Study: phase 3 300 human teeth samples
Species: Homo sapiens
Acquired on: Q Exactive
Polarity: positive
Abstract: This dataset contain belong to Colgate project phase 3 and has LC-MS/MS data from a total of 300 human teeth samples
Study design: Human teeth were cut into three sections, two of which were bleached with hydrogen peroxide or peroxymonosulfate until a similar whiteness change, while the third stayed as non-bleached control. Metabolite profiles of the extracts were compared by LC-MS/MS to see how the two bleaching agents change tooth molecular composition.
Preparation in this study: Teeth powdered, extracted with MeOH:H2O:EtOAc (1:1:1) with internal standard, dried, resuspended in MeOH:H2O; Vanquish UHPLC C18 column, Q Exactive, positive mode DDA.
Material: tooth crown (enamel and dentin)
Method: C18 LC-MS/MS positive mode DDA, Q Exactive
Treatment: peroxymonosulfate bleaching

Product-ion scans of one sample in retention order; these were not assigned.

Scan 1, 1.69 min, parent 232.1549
s over 40%: 72.0811 215.1181 70.0656 120.0810 86.0966 208.9558 114.0917 128.1080 201.1021 123.0804 113.0715. m 10 to 40%: 213.1021 113.0601 109.0646.

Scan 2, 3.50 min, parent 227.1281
s over 40%: 123.0807 109.0650 169.0866 83.0494 113.0600 135.0808 193.1233. m 10 to 40%: 121.1015 149.0964 151.1118 163.1116 111.0441 97.0647 88.1121.

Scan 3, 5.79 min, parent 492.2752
s over 40%: 325.1801. m 10 to 40%: 168.1022 326.1835. w up to 10%: 257.0810 169.1056 258.0844 126.0552 97.0651.

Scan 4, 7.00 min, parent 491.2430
s over 40%: 491.2428. m 10 to 40%: 281.2474 463.2074 464.2154 325.1798. w up to 10%: 168.1023 474.2330 282.2564 93.8850 268.9474 193.0513 215.0856 69.0357.

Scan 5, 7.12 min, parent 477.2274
s over 40%: 477.2267. m 10 to 40%: 449.1962 99.0439 459.2191 97.0650. w up to 10%: 169.0864 109.0651 151.0756 462.2069 165.0912 159.9718 95.0857 342.1780 123.0436.

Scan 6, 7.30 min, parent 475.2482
s over 40%: 448.2161. m 10 to 40%: 461.2290 458.2427 449.2193 462.2314 435.2108 433.2382. w up to 10%: 433.1908 420.2227 447.2192 374.1465 419.2259 69.0069.

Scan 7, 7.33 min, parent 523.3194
s over 40%: 477.2560. m 10 to 40%: 478.2607 476.2533. w up to 10%: 449.2204 462.2292 448.2194 459.2451 107.9675 97.0648 505.3358 235.9346 472.8107 398.8641 142.8776.

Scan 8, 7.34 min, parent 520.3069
s over 40%: 476.2516 477.2432. m 10 to 40%: 478.2355. w up to 10%: 448.2202 461.2320 475.2499 449.2233 123.0804 97.0649 480.5143 151.0760 238.2978 63.0490.

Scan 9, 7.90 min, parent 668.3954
s over 40%: 441.2426. m 10 to 40%: 163.1118 311.1650 401.2466 165.0910 267.1378 442.2460. w up to 10%: 147.0813 413.2450 72.9454 94.9482 65.0911.
